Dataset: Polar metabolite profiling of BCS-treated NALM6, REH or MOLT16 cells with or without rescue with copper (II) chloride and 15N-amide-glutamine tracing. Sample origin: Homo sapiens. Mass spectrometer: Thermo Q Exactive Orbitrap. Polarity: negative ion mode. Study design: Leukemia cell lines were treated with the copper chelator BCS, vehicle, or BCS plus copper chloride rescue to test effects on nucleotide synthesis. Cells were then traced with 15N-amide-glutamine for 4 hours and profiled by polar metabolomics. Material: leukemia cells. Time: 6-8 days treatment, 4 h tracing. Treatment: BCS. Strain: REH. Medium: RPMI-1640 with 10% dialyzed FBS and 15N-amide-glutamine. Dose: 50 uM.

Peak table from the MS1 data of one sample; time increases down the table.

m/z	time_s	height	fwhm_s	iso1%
231.052	438	1.7e6	13	9
142.016	438	1.7e6	13	-
165.068	438	1.5e6	13	-
151.053	438	1.1e6	13	-
150.003	438	1.0e6	12	-
167.006	438	1.0e6	56	-
140.001	438	1.0e6	13	-
273.074	438	8.6e5	16	15
197.032	438	7.5e5	10	-
247.047	438	7.0e5	12	-
192.035	438	6.9e5	13	-
123.058	438	6.6e5	13	-
256.047	438	6.4e5	13	-
203.021	438	6.2e5	12	-
135.058	438	6.0e5	23	-
127.005	438	5.4e5	22	-
353.037	438	4.9e5	11	-
155.048	438	4.8e5	13	-
88.988	438	4.6e5	98	-
133.016	438	4.5e5	15	-
390.050	438	4.4e5	12	-
385.090	438	4.3e5	13	24
121.042	438	4.3e5	13	-
116.037	438	4.3e5	15	-
158.016	438	4.0e5	10	-
192.053	438	4.0e5	12	-
235.047	438	3.8e5	10	-
124.006	438	3.8e5	13	-
242.068	438	3.7e5	12	-
393.050	438	3.1e5	10	-
375.038	438	3.0e5	6	-
381.971	438	2.8e5	12	-
447.060	438	2.8e5	12	-
457.057	438	2.7e5	12	-
303.084	438	2.7e5	23	-
154.982	438	2.6e5	45	-
140.037	438	2.5e5	61	-
229.084	438	2.5e5	12	-
72.993	438	2.4e5	41	-
115.042	438	2.3e5	47	-
215.068	438	2.2e5	12	-
423.999	438	2.2e5	11	-
417.049	438	2.1e5	12	-
202.037	438	2.1e5	13	-
423.059	438	2.0e5	8	-
322.997	438	1.9e5	11	-
108.005	438	1.9e5	19	-
365.022	438	1.8e5	6	-
359.063	438	1.7e5	6	-
112.042	438	1.6e5	10	-
219.016	438	1.5e5	6	-
463.055	438	1.5e5	9	-
513.046	438	1.4e5	9	-
300.073	438	1.4e5	15	-
275.022	440	1.8e6	7	6
241.021	440	1.4e6	9	-
493.065	440	1.4e6	10	21
518.964	440	1.3e6	12	27
452.042	440	5.8e5	11	-
373.023	440	4.0e5	13	-
407.064	440	4.0e5	11	-
492.068	440	3.3e5	10	-
565.005	440	2.1e5	10	-
280.069	440	1.4e5	10	-
409.044	440	1.5e6	19	14
87.009	440	1.5e6	32	-
431.095	440	1.1e6	12	16
71.014	440	1.1e6	10	-
120.072	440	7.6e5	17	-
255.063	440	7.0e5	16	-
201.983	440	6.5e5	13	-
307.068	440	5.7e5	10	15
187.026	440	4.8e5	12	-
199.026	440	4.5e5	12	-
273.062	440	4.4e5	22	-
485.079	440	4.4e5	15	-
174.042	440	4.4e5	12	-
201.089	440	4.3e5	22	-
123.017	440	3.8e5	53	-
504.082	440	3.1e5	9	-
289.057	440	3.1e5	12	-
188.021	440	3.1e5	12	-
353.009	440	2.9e5	17	-
319.068	440	2.9e5	7	-
263.041	440	2.8e5	11	-
244.008	440	2.7e5	11	-
244.047	440	2.6e5	32	-
212.058	440	2.3e5	45	-
73.030	440	2.2e5	48	-
169.016	440	2.2e5	10	-
204.052	440	2.0e5	10	-
535.077	440	1.8e5	9	-
364.961	440	1.5e5	10	-
353.976	440	1.5e5	15	-
160.009	440	1.4e5	6	-
351.075	440	1.4e5	12	-
361.023	441	1.3e6	10	15
429.080	441	1.5e5	12	-
161.011	441	1.7e6	13	-
360.027	441	4.4e5	8	-
